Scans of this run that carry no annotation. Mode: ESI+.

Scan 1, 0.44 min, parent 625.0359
abundant, over 33%: 622.0287. less abundant, 8 to 33%: 540.0058 623.0316. low abundance, up to 8%: 289.9427 331.9544 351.9599 393.9707 413.9768 415.9727 455.9875 475.9935 477.9898 541.0091 558.0171.

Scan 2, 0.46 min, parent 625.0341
abundant, over 33%: 622.0289. less abundant, 8 to 33%: 540.0059 623.0315. low abundance, up to 8%: 289.9430 331.9542 351.9608 393.9706 413.9770 415.9727 455.9878 475.9937 477.9890 541.0096 558.0164.

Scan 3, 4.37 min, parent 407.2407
abundant, over 33%: 407.2400. less abundant, 8 to 33%: 86.0981 120.0814 129.1023 225.1077 391.2106. low abundance, up to 8%: 110.0741 133.1008 136.0768 147.1143 188.0691 226.0834 229.1162 389.2021 389.2293 392.2090 405.2356.

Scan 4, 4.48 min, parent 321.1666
abundant, over 33%: 321.1668. less abundant, 8 to 33%: 86.0960 257.1348 261.0414 303.1565. low abundance, up to 8%: 107.0850 120.0834 133.1024 145.1019 147.1156 175.1154 195.0623 243.0327 256.1005.

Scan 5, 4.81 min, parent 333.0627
abundant, over 33%: 333.0611. less abundant, 8 to 33%: 91.0544 129.0687 147.0773 149.0997 157.1006. low abundance, up to 8%: 85.0647 86.0996 105.0706 117.0698 119.0857 131.0849 133.1007 147.1168 169.1029 171.1142 179.0864 199.1099.

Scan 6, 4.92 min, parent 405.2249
abundant, over 33%: 405.2249. less abundant, 8 to 33%: 359.2218 387.2184. low abundance, up to 8%: 120.0802 133.1019 145.1005 343.2227 403.2145.

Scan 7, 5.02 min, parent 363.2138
abundant, over 33%: 363.2129. less abundant, 8 to 33%: 93.0720 105.0708 107.0859 117.0697 119.0857 131.0847 133.0985 135.0805 145.1003 197.1321 361.1938. low abundance, up to 8%: 79.0559 81.0700 91.0552 147.1168 157.1014 343.1890.

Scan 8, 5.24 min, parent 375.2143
abundant, over 33%: 375.2141. less abundant, 8 to 33%: 357.2031 359.2198. low abundance, up to 8%: 84.0827 121.1027 133.1050 159.1149 171.1149 269.1507 315.2314 358.2066 360.2241 373.2009.

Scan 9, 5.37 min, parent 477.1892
abundant, over 33%: 142.9385. less abundant, 8 to 33%: 357.2400 477.1898. low abundance, up to 8%: 144.9358 160.9500 358.2435 474.3539 475.1717 475.3611.

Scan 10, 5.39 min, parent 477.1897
abundant, over 33%: 142.9388. less abundant, 8 to 33%: 357.2409 477.1888. low abundance, up to 8%: 144.9350 160.9491 358.2418 474.3600 475.1717 475.2447 475.3578.

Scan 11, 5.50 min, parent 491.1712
abundant, over 33%: 411.2104 489.3188. less abundant, 8 to 33%: 142.9382 471.3072 472.3135. low abundance, up to 8%: 129.1021 341.1348 394.2127 397.2673 412.2153 473.3136 488.3069 491.1756.

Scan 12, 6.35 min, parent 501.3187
abundant, over 33%: 498.3810 501.3184. less abundant, 8 to 33%: 164.9216 203.0298 499.3832. low abundance, up to 8%: 104.1081 144.1035 236.1485 321.2735 416.3036 445.2416.

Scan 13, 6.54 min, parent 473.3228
abundant, over 33%: 473.3234. less abundant, 8 to 33%: 236.1465 433.2325 455.3082 471.2928. low abundance, up to 8%: 123.1204 237.1541 313.2758 360.2120 379.1628 456.3210.

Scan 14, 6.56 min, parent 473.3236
abundant, over 33%: 471.2935 473.3229. less abundant, 8 to 33%: 455.3148. low abundance, up to 8%: 236.1496 313.2696 360.2117 433.2345.

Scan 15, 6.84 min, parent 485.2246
abundant, over 33%: 198.9742 393.1782. less abundant, 8 to 33%: 104.1079 184.0731 394.1826 482.3581 485.2241. low abundance, up to 8%: 86.0967 105.1107 124.9367 125.0008 199.9764 216.9863 311.2552 395.1868 411.1851 443.2478 483.3575.

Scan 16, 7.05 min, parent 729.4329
abundant, over 33%: 661.4449 662.4465. less abundant, 8 to 33%: 663.4487. low abundance, up to 8%: 90.9778 184.0713 664.4536 727.4437.

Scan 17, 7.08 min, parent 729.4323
abundant, over 33%: 661.4443 662.4468. less abundant, 8 to 33%: 663.4543. low abundance, up to 8%: 184.0745 601.2603 664.4758.

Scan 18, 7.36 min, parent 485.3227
abundant, over 33%: 485.3239. less abundant, 8 to 33%: 203.0323 313.2738. low abundance, up to 8%: 104.1095 184.0758 204.0327 441.3326 467.3166 468.3181.

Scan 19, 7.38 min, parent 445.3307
abundant, over 33%: 135.0449 137.0601 163.0388 177.0912 191.1065. less abundant, 8 to 33%: 149.0605 151.0756 161.0596 163.0743 175.0748 177.0535 181.0503 189.0909 203.1056 205.1226 217.0855 221.0804 231.1387.

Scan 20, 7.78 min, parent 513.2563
abundant, over 33%: 198.9745 421.2099. less abundant, 8 to 33%: 422.2131 513.2565. low abundance, up to 8%: 104.1073 123.0426 123.1191 124.9384 184.0735 199.9747 216.9846 236.1542 423.2235 442.3770.

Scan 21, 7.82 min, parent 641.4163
abundant, over 33%: 641.4191. low abundance, up to 8%: 313.2730 513.2502 621.3866 623.4003 639.4050.

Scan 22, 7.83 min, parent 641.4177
abundant, over 33%: 641.4157. low abundance, up to 8%: 269.0403 421.2074 513.2579 639.3979.

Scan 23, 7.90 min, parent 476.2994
abundant, over 33%: 476.2970. less abundant, 8 to 33%: 474.2820. low abundance, up to 8%: 420.2298 421.2430.

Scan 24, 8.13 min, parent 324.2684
abundant, over 33%: 324.2687. less abundant, 8 to 33%: 91.0561 95.0871 105.0690 107.0871 117.0694 119.0858 129.0692 131.0860 133.1008 134.0968 145.1013 173.1323 283.2404. low abundance, up to 8%: 93.0724 185.1336 187.1479 201.1632.

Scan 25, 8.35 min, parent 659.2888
abundant, over 33%: 659.2874. low abundance, up to 8%: 109.1006 171.1165 435.2373 453.2464.

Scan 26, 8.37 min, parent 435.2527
abundant, over 33%: 153.0177 205.0491. less abundant, 8 to 33%: 79.0560 81.0719 138.9886 156.9979 172.9927 179.0337 206.0529 231.0661. low abundance, up to 8%: 107.0858 119.0866 121.1003 154.9817 192.0399 193.0468 217.0526 219.0682.

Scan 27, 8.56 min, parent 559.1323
abundant, over 33%: 559.1315. less abundant, 8 to 33%: 123.1185 184.8884 486.4266 489.2314 517.2214. low abundance, up to 8%: 242.8447 487.4321 488.4484 533.2120.

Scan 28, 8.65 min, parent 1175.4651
abundant, over 33%: 587.2286 588.2322 589.2435. less abundant, 8 to 33%: 590.2473 591.2549. low abundance, up to 8%: 592.2601.

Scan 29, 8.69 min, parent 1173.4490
abundant, over 33%: 587.2291 588.2324 589.2428. less abundant, 8 to 33%: 590.2489. low abundance, up to 8%: 591.2561 592.2628.

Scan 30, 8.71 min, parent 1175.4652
abundant, over 33%: 587.2295 588.2326 589.2433. less abundant, 8 to 33%: 590.2458 591.2600. low abundance, up to 8%: 592.2594 593.2782.

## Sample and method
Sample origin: Kyphosus hawaiiensis
Instrument: maXis
Preparation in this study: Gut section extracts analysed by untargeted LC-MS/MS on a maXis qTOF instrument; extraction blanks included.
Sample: setting: wild-caught; treatment: wild diet; material: hindgut
Project: Kyphosid gut samples from Kona monodiet trials Feb 2020
Accession: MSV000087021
